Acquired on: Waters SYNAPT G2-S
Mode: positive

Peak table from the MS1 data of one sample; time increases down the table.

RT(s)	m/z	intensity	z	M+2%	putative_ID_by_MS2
523	636.7241	2.8e4	3	-
523	717.9373	2.5e4	2	-
523	651.7337	2.2e4	3	-
523	623.3768	2.0e4	-	-
523	159.1378	1.6e4	-	-
523	620.3976	1.5e4	-	-
523	740.4485	1.4e4	-	-
523	635.0710	1.1e4	-	-
523	189.1482	8.1e3	-	-
523	700.0968	7.4e3	3	-
523	821.5415	6.0e3	-	-
527	570.3618	2.1e5	-	-
527	687.4347	1.9e5	2	-
527	782.4938	7.5e4	2	-
527	684.9563	5.4e4	-	-
527	804.5070	5.2e4	-	-
527	607.7086	3.8e4	-	-
527	622.0490	3.1e4	-	-
527	780.0145	2.5e4	2	-
527	688.9364	2.0e4	-	-
527	696.4237	1.9e4	1	-
527	674.4118	1.7e4	-	-
527	813.5091	1.7e4	-	-
527	591.3782	1.5e4	-	-
527	670.7470	1.2e4	3	-
527	685.7573	1.1e4	-	-
527	191.1273	1.0e4	-	-
527	103.0755	7.4e3	-	-
527	729.4479	5.8e3	-	-
532	496.3368	5.5e5	-	-	LPC 16:0, C24H50NO7P [M+H]+
532	643.4088	2.2e5	2	-
532	665.4217	1.8e5	2	-
532	738.4684	1.2e5	2	-
532	760.4809	8.5e4	2	-
532	578.0239	4.5e4	-	-
532	592.6991	3.5e4	3	-
532	758.0027	2.9e4	-	-
532	641.3968	2.6e4	3	-
532	652.3992	1.9e4	-	-
532	656.0706	1.9e4	3	-
532	749.4865	1.7e4	-	-
532	747.4576	1.6e4	-	-
532	576.3699	1.6e4	-	-
532	649.4151	1.2e4	-	-
532	844.5327	9.6e3	-	-
532	712.4525	8.2e3	-	-
532	266.1775	6.2e3	-	-
536	621.3959	1.9e5	-	-
536	599.3834	1.4e5	2	-
536	716.4551	1.3e5	1	-
536	811.5135	5.1e4	2	-
536	612.0457	2.7e4	3	-
536	626.7213	2.5e4	3	-
536	724.9443	2.2e4	-	-
536	630.3846	1.6e4	-	-
536	690.0941	1.1e4	3	-
536	704.7698	8.1e3	3	-
541	522.3521	1.3e6	-	-	LPC 18:1, C26H52NO7P [M+H]+
541	544.3342	1.9e5	-	-	C26H52NO7P [M+Na]+
541	672.4296	1.5e5	2	-
541	577.3699	1.3e5	-	-
541	694.4423	1.2e5	-	-
541	767.4882	7.4e4	2	-
541	789.5020	5.3e4	2	-
541	519.3217	3.8e4	-	-
541	597.3706	2.9e4	-	-
541	765.5110	2.5e4	-	-
541	680.9177	2.2e4	2	-
541	775.9778	1.5e4	2	-
541	675.4190	1.4e4	3	-
541	660.7431	1.4e4	-	-
541	798.4898	1.1e4	-	-
541	674.4355	8.7e3	-	-
541	669.4254	7.5e3	-	-
545	650.4163	1.5e5	-	-
545	745.4760	8.4e4	2	-
545	658.4046	3.3e4	2	-
545	742.9966	3.0e4	-	-
545	840.5349	2.8e4	2	-
545	631.3924	2.5e4	-	-
545	646.0684	1.7e4	3	-
545	753.9653	1.6e4	2	-
545	678.4359	1.2e4	-	-
545	625.3886	1.2e4	-	-
545	635.3981	8.7e3	-	-
545	609.3774	6.5e3	-	-
545	724.1178	5.5e3	-	-
550	701.4498	1.1e5	-	-
550	723.4622	7.7e4	1	-
550	815.5074	4.7e4	-	-
550	796.5082	4.5e4	-	-
550	818.5214	3.3e4	-	-
550	636.3930	2.5e4	2	-
550	731.4497	2.2e4	2	-
550	614.3782	2.2e4	1	-
550	794.5299	2.1e4	-	-
550	710.4353	2.1e4	-	-
550	622.3778	1.4e4	-	-
550	617.3839	1.2e4	-	-
550	680.0905	1.1e4	-	-
